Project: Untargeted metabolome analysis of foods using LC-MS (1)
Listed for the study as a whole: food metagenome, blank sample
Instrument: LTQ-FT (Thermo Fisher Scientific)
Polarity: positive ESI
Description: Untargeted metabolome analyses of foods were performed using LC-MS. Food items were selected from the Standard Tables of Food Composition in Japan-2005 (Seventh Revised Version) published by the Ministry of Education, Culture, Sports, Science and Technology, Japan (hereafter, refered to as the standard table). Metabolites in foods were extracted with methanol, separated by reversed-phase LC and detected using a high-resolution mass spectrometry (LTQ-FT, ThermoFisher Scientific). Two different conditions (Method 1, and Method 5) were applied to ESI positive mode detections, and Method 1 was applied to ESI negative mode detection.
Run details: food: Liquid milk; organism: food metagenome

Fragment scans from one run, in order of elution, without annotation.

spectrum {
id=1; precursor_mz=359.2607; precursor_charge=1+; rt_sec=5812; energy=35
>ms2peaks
m/z=341.3265 i=1000; m/z=323.3607 i=29; m/z=265.2950 i=93; m/z=251.2515 i=302; m/z=132.8687 i=22
}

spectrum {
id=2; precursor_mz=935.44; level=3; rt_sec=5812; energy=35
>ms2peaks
m/z=831.8381 i=812; m/z=747.1125 i=318; m/z=522.8275 i=1000; m/z=477.7154 i=145; m/z=461.0042 i=244; m/z=419.3273 i=286; m/z=309.2162 i=315
}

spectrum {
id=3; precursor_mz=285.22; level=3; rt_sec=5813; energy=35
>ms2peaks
m/z=229.1902 i=1000; m/z=211.1362 i=908; m/z=193.3905 i=306; m/z=191.2782 i=48; m/z=151.0517 i=118; m/z=136.9211 i=156; m/z=134.8388 i=78; m/z=123.1063 i=48; m/z=110.9317 i=127; m/z=108.9411 i=425;
m/z=96.9183 i=266; m/z=95.0486 i=382; m/z=88.8765 i=48
}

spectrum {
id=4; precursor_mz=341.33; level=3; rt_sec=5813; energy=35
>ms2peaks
m/z=323.1376 i=480; m/z=285.2719 i=89; m/z=257.0658 i=60; m/z=251.2559 i=835; m/z=249.1132 i=31; m/z=247.3080 i=514; m/z=243.1626 i=54; m/z=233.1706 i=1000; m/z=216.9009 i=48; m/z=212.9954 i=112;
m/z=204.9966 i=114; m/z=200.9638 i=34; m/z=199.2889 i=21; m/z=187.1659 i=102; m/z=177.2924 i=24; m/z=176.4256 i=92; m/z=172.8856 i=491; m/z=163.2098 i=81; m/z=159.0117 i=88; m/z=151.1412 i=187;
m/z=149.1819 i=34; m/z=147.0074 i=28; m/z=145.0439 i=96; m/z=135.1332 i=211; m/z=130.8141 i=82; m/z=123.0087 i=85; m/z=121.0269 i=161; m/z=116.7496 i=48; m/z=107.0588 i=47
}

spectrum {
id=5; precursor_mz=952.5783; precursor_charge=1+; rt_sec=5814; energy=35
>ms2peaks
m/z=936.4465 i=1000; m/z=935.7999 i=335; m/z=934.7007 i=56; m/z=918.2995 i=22; m/z=832.3601 i=438; m/z=831.0506 i=106; m/z=743.8111 i=78; m/z=727.2798 i=96; m/z=716.2485 i=41; m/z=654.0493 i=33;
m/z=611.3425 i=23; m/z=478.3083 i=124; m/z=477.4061 i=26; m/z=396.9991 i=48; m/z=354.9986 i=26; m/z=354.1407 i=29; m/z=329.1038 i=50; m/z=313.1056 i=33; m/z=297.7263 i=22
}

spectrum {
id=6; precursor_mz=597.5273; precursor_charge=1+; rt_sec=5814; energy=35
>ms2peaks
m/z=580.2679 i=73; m/z=579.4752 i=229; m/z=563.2767 i=112; m/z=552.4201 i=41; m/z=541.1244 i=356; m/z=525.6651 i=21; m/z=523.5815 i=1000; m/z=518.4770 i=22; m/z=507.6800 i=28; m/z=467.5533 i=31;
m/z=434.9271 i=45; m/z=431.2496 i=38; m/z=403.3651 i=25; m/z=369.2895 i=416; m/z=359.2771 i=36; m/z=328.6996 i=24; m/z=323.2429 i=47; m/z=311.3092 i=97; m/z=309.1489 i=31; m/z=293.1058 i=60;
m/z=277.2280 i=38; m/z=268.0435 i=21; m/z=242.9422 i=22; m/z=228.9103 i=50; m/z=184.0869 i=23
}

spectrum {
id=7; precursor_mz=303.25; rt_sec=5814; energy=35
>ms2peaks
m/z=285.2224 i=1000
}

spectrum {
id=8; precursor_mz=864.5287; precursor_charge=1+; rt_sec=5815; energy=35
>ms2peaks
m/z=847.2692 i=1000; m/z=803.3798 i=33; m/z=743.3342 i=545; m/z=697.0621 i=24; m/z=655.3868 i=32; m/z=639.3524 i=71; m/z=523.2545 i=21; m/z=521.1244 i=44; m/z=477.3165 i=40; m/z=373.2394 i=26;
m/z=329.1907 i=68; m/z=313.2438 i=26
}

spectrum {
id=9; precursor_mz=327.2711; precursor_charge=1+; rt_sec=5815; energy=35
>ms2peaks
m/z=311.0854 i=42; m/z=310.1455 i=1000; m/z=300.2631 i=25; m/z=297.1263 i=63; m/z=292.3638 i=73; m/z=282.2546 i=55; m/z=279.2255 i=32; m/z=228.1508 i=26; m/z=226.1970 i=34; m/z=214.1076 i=61;
m/z=213.2679 i=54
}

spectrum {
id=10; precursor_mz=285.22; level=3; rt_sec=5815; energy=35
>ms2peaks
m/z=266.9051 i=28; m/z=246.4534 i=42; m/z=229.2703 i=1000; m/z=210.9649 i=418; m/z=205.1824 i=49; m/z=193.3263 i=158; m/z=179.9250 i=31; m/z=145.0391 i=31; m/z=141.1945 i=102; m/z=136.9750 i=23;
m/z=128.9614 i=26; m/z=126.8950 i=102; m/z=125.1090 i=124; m/z=122.8827 i=249; m/z=117.0644 i=25; m/z=113.1302 i=33; m/z=111.0614 i=144; m/z=109.0095 i=336; m/z=102.9613 i=23; m/z=98.9319 i=100;
m/z=96.9917 i=279; m/z=94.9386 i=675; m/z=88.9243 i=156; m/z=65.2016 i=46
}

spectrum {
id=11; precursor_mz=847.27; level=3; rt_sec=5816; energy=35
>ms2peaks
m/z=743.3290 i=1000; m/z=653.2408 i=294; m/z=477.0282 i=228; m/z=397.5250 i=156; m/z=309.3057 i=94; m/z=265.3595 i=129
}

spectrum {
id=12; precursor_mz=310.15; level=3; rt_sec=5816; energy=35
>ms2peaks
m/z=292.3616 i=1000; m/z=282.3440 i=909; m/z=281.0932 i=181; m/z=268.1382 i=228; m/z=267.1670 i=143; m/z=264.1498 i=33; m/z=254.2422 i=89; m/z=252.9151 i=35; m/z=248.2677 i=93; m/z=239.5694 i=61;
m/z=231.7146 i=65; m/z=227.9689 i=188; m/z=226.2903 i=48; m/z=225.3177 i=40; m/z=215.0558 i=53; m/z=211.2802 i=80; m/z=207.1440 i=65; m/z=201.2092 i=50; m/z=199.4848 i=52; m/z=198.0756 i=53;
m/z=172.2504 i=40; m/z=168.8568 i=140; m/z=158.0687 i=87; m/z=156.7957 i=46; m/z=155.9929 i=103; m/z=155.1979 i=201; m/z=150.8829 i=32; m/z=144.0338 i=155; m/z=142.2197 i=34; m/z=140.8414 i=41;
m/z=130.0940 i=101; m/z=129.1327 i=170; m/z=128.0641 i=52; m/z=122.9883 i=69; m/z=115.0067 i=55; m/z=94.4977 i=40
}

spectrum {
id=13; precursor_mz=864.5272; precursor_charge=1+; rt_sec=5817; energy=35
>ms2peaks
m/z=847.3179 i=1000; m/z=828.7409 i=60; m/z=805.7130 i=71; m/z=759.4349 i=23; m/z=743.2810 i=968; m/z=725.3072 i=43; m/z=699.4818 i=63; m/z=665.0239 i=80; m/z=664.2880 i=88; m/z=655.2682 i=52;
m/z=611.5975 i=22; m/z=477.2423 i=139; m/z=463.3286 i=38; m/z=425.1270 i=42; m/z=397.3512 i=54; m/z=375.3295 i=45; m/z=374.1478 i=30; m/z=373.3171 i=85; m/z=357.1288 i=25; m/z=353.3326 i=29;
m/z=329.3133 i=35; m/z=322.0020 i=49; m/z=271.1032 i=24
}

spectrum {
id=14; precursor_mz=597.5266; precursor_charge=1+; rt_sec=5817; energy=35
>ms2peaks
m/z=579.3774 i=198; m/z=561.4505 i=43; m/z=541.8403 i=59; m/z=541.1801 i=549; m/z=523.5679 i=1000; m/z=509.5225 i=21; m/z=501.0723 i=138; m/z=435.0527 i=23; m/z=415.4542 i=81; m/z=369.0678 i=508;
m/z=351.4201 i=142; m/z=218.9053 i=38; m/z=211.1986 i=38
}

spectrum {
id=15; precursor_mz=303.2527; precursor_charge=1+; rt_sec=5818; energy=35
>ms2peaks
m/z=285.2420 i=1000
}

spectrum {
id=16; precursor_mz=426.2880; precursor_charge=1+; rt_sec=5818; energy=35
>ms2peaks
m/z=409.2375 i=293; m/z=408.2762 i=1000; m/z=407.2823 i=358; m/z=391.0693 i=156; m/z=387.8942 i=52; m/z=383.0505 i=29; m/z=377.2560 i=120; m/z=367.4491 i=60; m/z=366.2415 i=287; m/z=359.2457 i=35;
m/z=339.2252 i=140; m/z=334.2168 i=83; m/z=332.1585 i=54; m/z=327.9697 i=128; m/z=309.1855 i=107; m/z=285.2769 i=51; m/z=284.1940 i=54; m/z=282.0740 i=77; m/z=269.2169 i=29; m/z=266.1901 i=92;
m/z=228.8892 i=101; m/z=201.0387 i=69; m/z=173.0311 i=237; m/z=153.9309 i=43
}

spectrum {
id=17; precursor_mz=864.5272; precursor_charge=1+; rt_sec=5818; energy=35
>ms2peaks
m/z=848.3311 i=625; m/z=847.3519 i=1000; m/z=804.0887 i=24; m/z=803.3344 i=55; m/z=759.3117 i=41; m/z=744.3096 i=394; m/z=743.2958 i=640; m/z=714.7579 i=29; m/z=699.4675 i=51; m/z=656.2166 i=21;
m/z=654.3353 i=32; m/z=640.4175 i=25; m/z=638.1285 i=25; m/z=627.4747 i=21; m/z=611.0669 i=38; m/z=537.4367 i=22; m/z=523.1005 i=31; m/z=521.0928 i=22; m/z=489.6826 i=31; m/z=479.0788 i=33;
m/z=478.2503 i=35; m/z=477.3323 i=114; m/z=419.2741 i=21; m/z=418.1279 i=35; m/z=358.2288 i=21; m/z=330.1704 i=40; m/z=329.2102 i=73; m/z=309.0936 i=33
}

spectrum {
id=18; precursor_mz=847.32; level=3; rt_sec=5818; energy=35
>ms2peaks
m/z=743.3102 i=1000; m/z=639.1500 i=455; m/z=419.0070 i=391; m/z=342.4925 i=68; m/z=329.2115 i=50; m/z=327.3063 i=188
}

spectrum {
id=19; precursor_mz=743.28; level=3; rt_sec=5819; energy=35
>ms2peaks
m/z=699.2217 i=968; m/z=639.4881 i=751; m/z=638.5943 i=253; m/z=636.8655 i=194; m/z=551.1601 i=630; m/z=549.1700 i=1000; m/z=533.6693 i=365; m/z=478.6132 i=410; m/z=464.5840 i=135; m/z=463.4572 i=389;
m/z=419.3642 i=194; m/z=383.2610 i=184; m/z=373.2033 i=562; m/z=372.4796 i=147; m/z=327.2267 i=583; m/z=313.1797 i=138; m/z=296.9140 i=470; m/z=228.2214 i=194; m/z=206.9836 i=135
}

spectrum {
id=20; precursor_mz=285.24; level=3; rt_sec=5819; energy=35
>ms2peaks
m/z=257.2540 i=62; m/z=229.2070 i=961; m/z=211.0338 i=1000; m/z=209.0670 i=55; m/z=195.0838 i=52; m/z=193.1237 i=184; m/z=159.3413 i=134; m/z=136.8816 i=229; m/z=123.0230 i=396; m/z=111.0086 i=134;
m/z=108.9868 i=421; m/z=102.8887 i=101; m/z=96.9010 i=170; m/z=95.1216 i=209; m/z=88.8348 i=72
}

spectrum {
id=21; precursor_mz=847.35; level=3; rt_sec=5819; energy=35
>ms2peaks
m/z=743.3991 i=143; m/z=493.7196 i=1000; m/z=460.7133 i=599; m/z=352.3394 i=184; m/z=327.3940 i=544
}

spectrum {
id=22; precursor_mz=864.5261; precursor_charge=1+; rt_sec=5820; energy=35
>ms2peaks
m/z=847.2585 i=1000; m/z=803.4986 i=56; m/z=743.2275 i=503; m/z=699.2300 i=60; m/z=655.2872 i=22; m/z=639.2131 i=96; m/z=637.0292 i=23; m/z=551.2499 i=21; m/z=523.1758 i=29; m/z=477.2844 i=93;
m/z=373.2670 i=45; m/z=329.1971 i=79; m/z=265.2720 i=33; m/z=251.2535 i=31
}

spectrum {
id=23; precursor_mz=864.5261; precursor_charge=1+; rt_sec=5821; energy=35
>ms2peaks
m/z=848.4150 i=625; m/z=847.3201 i=1000; m/z=828.3059 i=27; m/z=744.4145 i=319; m/z=743.2221 i=533; m/z=700.1409 i=24; m/z=699.3596 i=32; m/z=656.4332 i=34; m/z=655.1812 i=22; m/z=640.2003 i=48;
m/z=639.2286 i=31; m/z=611.4177 i=26; m/z=521.0362 i=48; m/z=478.4622 i=26; m/z=477.3158 i=81; m/z=397.0340 i=27; m/z=373.1832 i=29; m/z=355.3052 i=24; m/z=353.3818 i=34; m/z=329.1942 i=43;
m/z=311.3827 i=37; m/z=295.1537 i=22; m/z=276.9924 i=34; m/z=265.2911 i=21
}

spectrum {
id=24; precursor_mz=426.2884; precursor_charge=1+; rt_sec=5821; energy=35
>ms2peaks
m/z=408.2757 i=1000; m/z=393.7972 i=54; m/z=391.2511 i=40; m/z=389.4756 i=144; m/z=384.2415 i=89; m/z=382.4686 i=43; m/z=381.3162 i=68; m/z=380.2435 i=76; m/z=379.1059 i=77; m/z=376.9492 i=54;
m/z=371.3587 i=93; m/z=367.3462 i=149; m/z=366.3767 i=53; m/z=365.7603 i=200; m/z=361.2625 i=60; m/z=358.7652 i=43; m/z=349.2642 i=41; m/z=339.1120 i=323; m/z=338.1747 i=163; m/z=337.4093 i=79;
m/z=332.3654 i=70; m/z=328.2763 i=96; m/z=327.2209 i=62; m/z=316.3086 i=43; m/z=314.1762 i=203; m/z=263.2607 i=76; m/z=254.9103 i=63; m/z=245.2549 i=157; m/z=243.2825 i=65; m/z=238.1313 i=49;
m/z=235.1615 i=46; m/z=220.9152 i=83; m/z=201.9506 i=54; m/z=195.0916 i=110; m/z=132.9887 i=171; m/z=128.9547 i=92
}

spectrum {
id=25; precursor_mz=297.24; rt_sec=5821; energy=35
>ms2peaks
m/z=279.2417 i=1000; m/z=261.0060 i=28; m/z=255.1244 i=22; m/z=196.9682 i=119; m/z=139.1680 i=64
}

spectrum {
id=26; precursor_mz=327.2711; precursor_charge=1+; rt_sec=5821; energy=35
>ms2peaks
m/z=310.2971 i=1000; m/z=308.9466 i=30; m/z=297.0767 i=66; m/z=249.9706 i=53; m/z=249.1040 i=22; m/z=227.9524 i=48; m/z=214.0742 i=49; m/z=200.0077 i=27; m/z=170.1225 i=47
}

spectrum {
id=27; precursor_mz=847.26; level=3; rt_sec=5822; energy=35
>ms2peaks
m/z=638.9744 i=1000; m/z=592.9598 i=991; m/z=523.1734 i=275; m/z=507.1368 i=887; m/z=485.6061 i=492; m/z=353.1563 i=248
}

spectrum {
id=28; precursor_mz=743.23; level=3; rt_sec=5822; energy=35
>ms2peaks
m/z=655.0926 i=103; m/z=639.5938 i=586; m/z=638.9182 i=166; m/z=637.1770 i=227; m/z=441.0013 i=463; m/z=417.2314 i=103; m/z=397.7389 i=177; m/z=313.2147 i=422; m/z=304.4660 i=382; m/z=297.0837 i=1000;
m/z=271.0468 i=343; m/z=239.5332 i=361; m/z=224.9684 i=166; m/z=214.8647 i=332
}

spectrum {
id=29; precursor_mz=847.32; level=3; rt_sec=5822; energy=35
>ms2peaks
m/z=829.0444 i=1000; m/z=523.6322 i=941; m/z=264.7335 i=213
}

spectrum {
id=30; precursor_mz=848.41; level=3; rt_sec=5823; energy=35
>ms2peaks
m/z=804.7324 i=164; m/z=744.4362 i=391; m/z=743.3873 i=1000; m/z=700.3765 i=107; m/z=699.1914 i=120; m/z=656.2392 i=120; m/z=610.6934 i=202; m/z=549.3720 i=202; m/z=521.1187 i=161; m/z=479.0438 i=101;
m/z=401.1265 i=152; m/z=385.7458 i=106; m/z=330.1035 i=118; m/z=329.2497 i=358; m/z=313.1348 i=330
}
